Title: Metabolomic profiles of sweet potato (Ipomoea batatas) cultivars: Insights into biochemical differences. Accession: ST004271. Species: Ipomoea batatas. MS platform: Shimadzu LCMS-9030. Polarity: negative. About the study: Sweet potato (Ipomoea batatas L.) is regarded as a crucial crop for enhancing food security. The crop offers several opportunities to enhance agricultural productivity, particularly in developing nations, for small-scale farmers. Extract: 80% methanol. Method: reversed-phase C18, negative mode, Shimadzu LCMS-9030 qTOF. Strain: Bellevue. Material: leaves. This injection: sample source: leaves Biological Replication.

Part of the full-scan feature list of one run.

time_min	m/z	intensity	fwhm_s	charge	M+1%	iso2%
8.75	450.4294	1.2e3	2	-	-	-
8.75	764.5278	8.7e2	3	-	-	-
8.75	424.3666	1.5e3	4	-	-	-
8.75	960.3990	1.2e3	7	-	-	-
8.75	423.3761	2.9e3	11	-	-	-
8.76	449.5410	1.2e3	6	-	-	-
8.76	449.5597	1.2e3	7	-	-	-
8.76	450.6830	1.1e3	3	-	-	-
8.77	450.3984	2.8e3	1	-	-	-
8.77	998.3745	1.2e3	11	-	-	-
8.77	968.3915	1.2e3	10	-	-	-
8.77	449.6016	9.9e2	1	-	-	-
8.78	144.9231	8.9e2	16	-	-	-
8.78	449.5455	9.1e2	2	-	-	-
8.78	529.4640	8.5e2	9	-	-	-
8.78	450.4047	1.4e3	2	-	-	-
8.78	515.3539	1.4e3	6	-	-	-
8.78	395.2264	1.1e3	4	1	40	-
8.79	423.3616	1.2e3	4	-	-	-
8.80	281.1810	2.6e3	3	-	-	-
8.80	450.3860	1.7e3	3	-	-	-
8.80	281.1858	2.3e3	3	-	-	-
8.81	450.3587	9.8e2	2	-	-	-
8.81	449.9075	8.8e2	2	-	-	-
8.81	449.5232	8.6e2	3	-	-	-
8.85	411.2917	1.5e3	4	1	32	-
8.86	281.1827	2.0e3	1	-	-	-
8.87	811.5164	1.4e3	9	-	-	-
8.87	449.7059	8.4e2	3	-	-	-
8.88	115.9204	3.1e3	42	-	-	-
8.89	480.3109	2.0e3	12	1	32	-
8.90	281.1840	1.8e3	2	-	-	-
8.90	449.4883	1.2e3	1	-	-	-
8.90	450.4151	1.2e3	4	-	-	-
8.91	341.3066	9.8e2	5	-	-	-
8.91	449.7734	8.7e2	3	-	-	-
8.91	450.3865	2.0e3	3	-	-	-
8.92	450.3991	1.4e3	4	-	-	-
8.96	473.4165	9.6e2	1	-	-	-
8.97	607.2849	1.4e3	5	-	-	-
9.01	449.3816	1.2e3	3	-	-	-
9.02	433.2365	1.1e3	14	-	-	-
9.02	499.3052	1.1e3	6	-	-	-
9.03	531.2434	3.1e3	7	1	48	-
9.04	467.2944	2.6e3	6	-	-	-
9.06	469.2922	1.2e3	6	-	-	-
9.06	883.4881	8.7e2	24	-	-	-
9.06	431.4420	1.6e3	4	-	-	-
9.07	437.2686	1.6e3	8	-	-	-
9.09	817.5099	3.7e3	47	-	-	-
9.09	516.2825	1.1e3	13	-	-	-
9.10	461.3285	3.0e3	5	-	-	-
9.10	818.5143	1.6e3	30	-	-	-
9.10	431.2199	1.5e3	5	-	-	-
9.10	709.3373	1.0e3	12	-	-	-
9.11	515.2790	3.4e3	15	-	-	-
9.11	462.3316	1.1e3	5	-	-	-
9.13	476.2874	3.5e3	12	-	-	-
9.17	543.2718	1.1e3	12	-	-	-
9.18	506.3264	1.3e3	9	-	-	-
9.20	493.3102	8.5e2	5	-	-	-
9.22	130.9439	1.6e3	30	-	-	-
9.22	635.2532	9.1e2	5	1	59	-
9.22	661.4828	1.7e3	100	1	46	-
9.22	459.3398	8.8e2	6	-	-	-
9.26	765.5181	1.3e3	11	-	-	-
9.27	537.3878	9.5e2	29	-	-	-
9.28	687.4968	1.2e3	28	-	-	-
9.31	437.3072	1.1e3	4	-	-	-
9.31	766.5234	9.2e2	12	-	-	-
9.32	620.4264	3.3e3	9	1	30	-
9.32	609.3941	3.2e3	8	1	37	41
9.32	525.3577	9.0e2	16	-	-	-
9.38	458.3755	1.3e3	48	-	-	-
9.39	951.5842	9.5e2	10	-	-	-
9.40	915.6043	1.1e3	6	1	61	-
9.41	961.6131	3.7e3	10	-	-	-
9.43	962.6164	2.3e3	11	1	37	-
9.44	423.3100	1.5e3	4	-	-	-
9.44	356.3258	3.0e3	7	-	-	-
9.46	662.2815	8.6e2	14	-	-	-
9.49	417.3018	9.6e2	6	-	-	-
9.50	711.4991	1.6e3	51	-	-	-
9.50	843.4769	8.4e2	6	-	-	-
9.50	746.4998	1.7e3	6	1	44	50
9.50	710.5233	1.4e3	6	-	-	-
9.51	756.5291	3.2e3	5	1	51	-
9.51	536.3892	1.7e3	103	1	45	-
9.51	842.4751	1.4e3	5	-	-	-
9.54	311.2020	1.4e3	33	-	-	-
9.57	979.5668	1.5e3	6	1	67	-
9.57	597.3942	2.6e3	6	1	43	41
9.60	609.3948	1.1e3	7	1	42	-
9.69	550.4045	8.4e2	26	-	-	-
9.70	708.4710	1.9e3	48	-	-	-
9.72	662.2807	8.4e2	27	-	-	-
9.77	537.3875	8.4e2	16	-	-	-
9.79	661.2776	2.1e3	107	-	-	-
9.79	248.9607	8.9e2	29	-	-	-
9.85	633.4388	1.1e3	5	1	61	-
9.86	525.3576	8.5e2	18	-	-	-
9.86	818.5172	9.2e2	9	-	-	-
9.90	457.3333	1.2e3	7	-	-	-
9.95	832.6178	2.3e3	16	-	-	-
9.96	787.6156	1.0e3	8	-	-	-
9.97	798.5477	1.5e3	11	-	-	-
9.97	787.5125	1.2e3	12	1	68	-
9.99	797.5436	2.5e3	11	-	-	-
9.99	833.6213	1.4e3	14	-	-	-
9.99	439.3226	2.2e3	6	1	36	-
9.99	786.6120	1.8e3	13	-	-	-
9.99	919.5669	1.3e3	14	-	-	-
10.00	822.5887	2.1e3	16	-	-	-
10.01	661.4101	1.2e3	7	-	-	-
10.02	675.3600	8.7e2	15	-	-	-
10.03	824.5890	1.1e3	11	-	-	-
10.03	614.4110	1.2e3	7	-	-	-
10.04	612.4130	3.3e3	8	-	-	-
10.04	613.4083	3.6e3	8	-	-	-
10.04	549.4023	1.6e3	83	-	-	-
10.04	823.5923	1.1e3	15	-	-	-
10.05	918.5641	1.9e3	14	-	-	-
10.07	623.4454	1.7e3	9	-	-	-
10.09	478.3030	3.2e3	13	-	-	-
10.10	545.2875	8.9e2	14	-	-	-
10.13	452.2875	1.4e3	10	-	-	-
10.14	937.5823	2.2e3	8	-	-	-
10.14	981.7957	2.0e3	5	-	-	-
10.14	998.5711	1.6e3	7	1	53	-
10.15	703.3565	1.9e3	5	1	45	-
10.15	721.3671	1.1e3	7	-	-	-
10.15	982.7511	2.0e3	4	-	-	-
10.16	982.8048	1.3e3	5	-	-	-
10.16	985.5949	1.1e3	6	-	-	-
10.19	586.3323	2.8e3	8	-	-	-
10.20	621.3075	1.2e3	8	-	-	-
10.21	587.3302	1.5e3	7	-	-	-
10.21	982.7706	1.4e3	1	-	-	-
10.25	982.7542	8.7e2	2	-	-	-
10.25	459.3490	3.1e3	7	1	35	-
10.27	446.3769	9.6e2	6	-	-	-
10.30	748.6962	1.1e3	2	-	-	-
10.30	759.7178	9.0e2	1	-	-	-
10.32	752.5200	1.6e3	13	-	-	-
10.32	847.4971	1.5e3	14	-	-	-
10.33	775.5347	3.4e3	13	1	50	-
10.34	808.5368	3.6e3	13	-	-	-
10.34	759.6715	9.3e2	3	-	-	-
10.34	795.4620	9.0e2	12	-	-	-
10.34	812.4645	2.4e3	13	-	-	-
10.34	842.4981	1.7e3	16	-	-	-
10.35	809.5389	1.9e3	12	-	-	-
10.35	827.5355	2.6e3	14	-	-	-
10.35	759.6954	1.7e3	1	-	-	-
10.35	749.6757	1.0e3	1	-	-	-
10.35	894.5189	8.5e2	9	-	-	-
10.35	811.5190	1.6e3	10	-	-	-
10.36	813.4672	1.4e3	14	-	-	-
10.36	845.6599	9.0e2	2	-	-	-
10.36	830.4750	2.2e3	13	-	-	-
10.36	759.7319	1.4e3	9	-	-	-
10.37	828.5384	9.0e2	13	-	-	-
10.38	758.6885	1.3e3	6	-	-	-
10.39	843.5015	1.0e3	11	-	-	-
10.42	802.5686	1.1e3	13	-	-	-
10.42	844.6420	1.0e3	2	-	-	-
10.43	816.5031	1.3e3	16	-	-	-
10.43	759.7120	1.4e3	2	-	-	-
10.44	810.5145	2.8e3	21	-	-	-
10.44	748.6659	1.4e3	3	-	-	-
10.47	818.5103	1.1e3	20	-	-	-
10.47	748.6998	8.6e2	2	-	-	-
10.48	758.6893	1.2e3	5	-	-	-
10.49	759.7153	1.0e3	2	-	-	-
10.51	817.5120	1.8e3	10	-	-	-
10.51	823.5595	8.6e2	10	-	-	-
10.52	415.3225	1.8e3	7	1	30	-
10.53	841.5161	9.2e2	27	-	-	-
10.57	842.5070	1.1e3	2	-	-	-
10.60	809.5003	2.3e3	9	-	-	-
10.71	835.5269	2.0e3	39	-	-	-
10.71	823.5598	8.7e2	11	-	-	-
10.72	789.5186	1.5e3	8	-	-	-
10.74	790.5223	8.5e2	8	-	-	-
10.75	433.3460	3.6e3	24	1	29	-
10.75	637.4104	1.1e3	10	-	-	-
10.77	712.5349	1.0e3	2	-	-	-
10.77	607.3990	1.0e3	11	-	-	-
10.79	989.6348	8.6e2	3	-	-	-
10.80	441.3380	1.8e3	7	1	43	-
10.80	987.6291	2.7e3	13	-	-	-
10.80	713.5143	1.2e3	24	-	-	-
10.81	415.3228	1.9e3	7	1	44	-
10.81	988.6326	1.7e3	12	-	-	-
10.85	112.9853	8.5e2	10	-	-	-
10.86	901.5075	1.0e3	36	-	-	-
10.90	684.4710	2.8e3	32	-	-	-
10.91	785.5630	8.4e2	8	-	-	-
10.92	784.5599	1.6e3	9	-	-	-
10.92	384.3572	1.1e3	7	-	-	-
